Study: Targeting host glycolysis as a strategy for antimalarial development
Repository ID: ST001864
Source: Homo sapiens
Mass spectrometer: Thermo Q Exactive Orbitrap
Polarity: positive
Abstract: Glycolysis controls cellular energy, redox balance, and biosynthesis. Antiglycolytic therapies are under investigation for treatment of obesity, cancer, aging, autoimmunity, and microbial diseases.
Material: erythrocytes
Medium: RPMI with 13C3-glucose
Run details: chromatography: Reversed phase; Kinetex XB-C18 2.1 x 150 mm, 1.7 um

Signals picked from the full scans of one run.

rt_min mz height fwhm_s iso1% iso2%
1.22 230.096 2.0e7 2 10 -
1.22 179.017 1.9e7 4 5 7
1.22 241.155 1.7e7 2 12 -
1.22 182.081 1.5e7 2 - -
1.22 144.102 1.5e7 2 - -
1.22 150.058 1.5e7 2 6 -
1.22 218.139 9.4e6 2 - -
1.22 229.155 8.9e6 2 - -
1.22 714.727 8.5e6 2 - -
1.22 72.082 8.0e6 2 - -
1.22 182.058 8.0e6 2 - -
1.22 714.643 7.9e6 2 - -
1.22 137.046 7.8e6 2 - -
1.22 779.701 7.6e6 2 - -
1.22 714.559 7.6e6 2 75 -
1.22 779.427 7.0e6 2 - -
1.22 375.224 6.8e6 2 16 -
1.22 779.792 6.7e6 2 - -
1.22 857.570 6.5e6 2 - -
1.22 857.370 5.9e6 2 - -
1.22 136.076 5.7e6 2 - -
1.22 857.470 5.6e6 2 - -
1.22 714.476 5.3e6 3 121 -
1.22 314.011 4.9e6 2 - -
1.22 857.270 4.6e6 2 62 -
1.22 153.139 4.0e6 2 - -
1.22 186.106 3.6e6 2 - -
1.22 249.243 3.6e6 2 - -
1.22 210.116 3.5e6 2 - -
1.22 165.055 3.5e6 2 - -
1.22 268.052 3.5e6 2 - -
1.22 133.032 3.4e6 2 - -
1.22 262.128 3.2e6 2 - -
1.22 313.868 2.9e6 2 - -
1.22 779.974 2.8e6 3 - -
1.22 379.348 2.8e6 2 - -
1.22 314.155 2.8e6 2 - -
1.22 291.471 2.6e6 2 - -
1.22 548.765 2.4e6 2 39 -
1.22 186.113 2.4e6 3 - -
1.22 659.825 2.4e6 2 - -
1.22 203.139 2.3e6 5 - -
1.22 134.027 2.1e6 2 - -
1.22 314.298 2.1e6 2 - -
1.22 468.195 2.1e6 2 - -
1.22 246.091 2.1e6 2 - -
1.22 379.014 2.1e6 2 - -
1.22 548.514 2.1e6 4 90 -
1.22 659.671 1.8e6 2 - -
1.22 659.980 1.7e6 4 - -
1.22 102.003 1.7e6 5 - -
1.22 138.018 1.6e6 12 - -
1.22 368.339 1.6e6 2 50 -
1.22 368.590 1.5e6 2 - -
1.22 297.676 1.4e6 2 - -
1.22 294.873 1.3e6 2 - -
1.22 659.903 1.3e6 2 - -
1.22 147.044 1.3e6 3 - -
1.22 285.610 1.2e6 2 - -
1.22 188.128 1.1e6 4 - -
1.22 464.767 1.1e6 2 - -
1.22 659.594 1.0e6 3 - -
1.22 319.304 1.0e6 2 - -
1.22 291.672 1.0e6 2 - -
1.22 297.877 9.7e5 2 - -
1.22 205.119 9.2e5 2 - -
1.22 119.050 9.1e5 2 - -
1.22 464.517 8.6e5 2 - -
1.22 242.079 8.6e5 2 - -
1.22 215.139 7.8e5 2 - -
1.22 189.123 7.6e5 2 - -
1.22 175.108 7.2e5 2 - -
1.22 322.503 5.1e5 2 - -
1.22 367.836 4.9e5 4 - -
1.23 414.215 2.1e7 7 21 7
1.23 439.213 1.9e7 3 - -
1.23 439.414 1.4e7 2 - -
1.23 439.013 1.3e7 3 8 -
1.23 779.519 8.1e6 2 - -
1.23 779.610 7.8e6 2 - -
1.23 439.614 7.2e6 3 - -
1.23 166.086 5.0e6 5 - -
1.23 120.081 4.7e6 5 - -
1.23 779.884 4.6e6 2 - -
1.23 779.337 4.6e6 2 - -
1.23 789.467 4.2e6 6 - -
1.23 857.169 3.8e6 2 114 -
1.23 714.977 3.7e6 4 - -
1.23 715.061 3.2e6 2 - -
1.23 379.181 3.1e6 2 83 -
1.23 779.246 2.9e6 2 - -
1.23 439.815 2.7e6 3 - -
1.23 364.087 2.6e6 2 - -
1.23 363.837 2.6e6 2 - -
1.23 291.271 2.5e6 2 - -
1.23 411.387 2.4e6 2 - -
1.23 371.843 2.3e6 2 60 -
1.23 372.094 2.3e6 2 - -
1.23 714.392 2.2e6 2 - -
1.23 731.350 1.9e6 3 87 -
1.23 857.871 1.6e6 2 - -
1.23 300.278 1.5e6 3 33 -
1.23 411.185 1.5e6 2 - -
1.23 411.587 1.4e6 3 - -
1.23 142.030 1.4e6 5 - -
1.23 614.358 1.2e6 2 - -
1.23 157.028 1.1e6 4 - -
1.23 513.981 1.0e6 4 - -
1.23 294.274 1.0e6 2 - -
1.23 342.990 1.0e6 4 - -
1.23 399.245 9.8e5 7 - -
1.23 342.822 9.4e5 4 - -
1.23 261.110 8.6e5 6 - -
1.23 856.433 8.0e5 5 - -
1.23 411.787 7.1e5 2 - -
1.23 513.730 6.3e5 2 - -
1.23 319.706 6.2e5 2 - -
1.23 522.328 4.0e5 4 - -
1.24 81.018 1.7e8 4 - -
1.24 217.044 5.0e5 15 - -
1.24 340.871 4.1e5 3 - -
1.25 157.045 6.3e5 11 - -
1.26 79.019 2.7e7 6 - -
1.26 225.030 1.0e6 2 - -
1.26 773.493 9.1e5 6 58 -
1.26 243.572 6.0e5 5 - -
1.26 193.961 3.7e5 5 - -
1.27 398.241 4.1e6 7 - -
1.27 790.470 2.0e6 7 40 -
1.27 149.526 8.3e5 7 - -
1.27 137.503 7.9e5 5 - -
1.27 189.531 7.2e5 4 - -
1.27 191.954 3.8e5 5 - -
1.28 376.259 1.0e7 7 24 2
1.28 188.071 9.0e6 5 13 -
1.28 205.097 4.8e6 5 12 -
1.28 393.286 4.3e6 5 26 -
1.28 213.142 1.4e6 7 - -
1.28 386.159 1.2e6 5 - -
1.28 285.100 1.2e6 7 - -
1.28 509.297 1.1e6 3 17 -
1.28 393.020 9.6e5 6 - -
1.28 252.108 8.0e5 5 - -
1.28 146.060 6.8e5 4 - -
1.28 271.974 4.8e5 4 - -
1.28 223.972 4.4e5 2 - -
1.28 159.092 3.3e5 2 - -
1.29 81.018 2.1e8 4 - -
1.29 144.988 2.2e7 3 - -
1.29 123.056 1.4e7 5 - -
1.29 84.045 5.6e6 7 - -
1.29 247.144 3.8e6 4 17 -
1.29 145.986 3.0e6 7 - -
1.29 143.990 1.7e6 7 - -
1.29 523.313 1.2e6 3 - -
1.29 145.490 1.1e6 9 - -
1.29 144.489 1.0e6 12 - -
1.29 105.981 7.7e5 3 - -
1.29 146.487 6.9e5 16 - -
1.29 269.968 6.4e5 11 - -
1.29 167.499 6.3e5 2 - -
1.29 203.223 5.1e5 5 - -
1.29 246.614 5.1e5 3 - -
1.29 137.476 5.0e5 6 - -
1.29 454.273 4.4e5 6 - -
1.29 93.038 4.3e5 4 - -
1.29 372.143 4.1e5 4 - -
1.30 79.022 4.2e9 6 - -
1.30 157.035 2.2e8 16 4 10
1.30 148.060 4.5e7 5 6 -
1.30 134.045 3.9e7 6 4 1
1.30 80.021 3.4e7 12 3 -
1.30 88.040 5.6e6 6 - -
1.30 176.009 3.7e6 17 11 -
1.30 116.035 3.5e6 6 - -
1.30 102.055 3.0e6 6 - -
1.30 120.048 2.5e6 11 - -
1.30 157.515 2.4e6 9 - -
1.30 74.025 1.9e6 6 - -
1.30 146.986 1.7e6 12 - -
1.30 129.013 1.3e6 9 - -
1.30 97.995 1.1e6 14 - -
1.30 184.995 1.1e6 11 - -
1.30 213.963 1.0e6 11 - -
1.30 390.010 1.0e6 7 - -
1.30 165.501 9.9e5 7 - -
1.30 168.020 9.2e5 5 - -
1.30 212.059 8.1e5 4 - -
1.30 83.022 7.6e5 23 - -
1.30 126.494 6.8e5 6 - -
1.30 185.993 6.8e5 2 - -
1.30 209.957 6.5e5 6 - -
1.30 112.051 6.1e5 4 - -
1.30 431.073 5.4e5 4 - -
1.31 473.120 3.5e6 6 17 -
1.31 427.095 1.5e6 5 - -
1.31 191.978 8.1e5 7 - -
1.31 140.010 8.0e5 3 - -
1.31 228.965 7.3e5 9 - -
1.31 164.967 5.7e5 5 - -
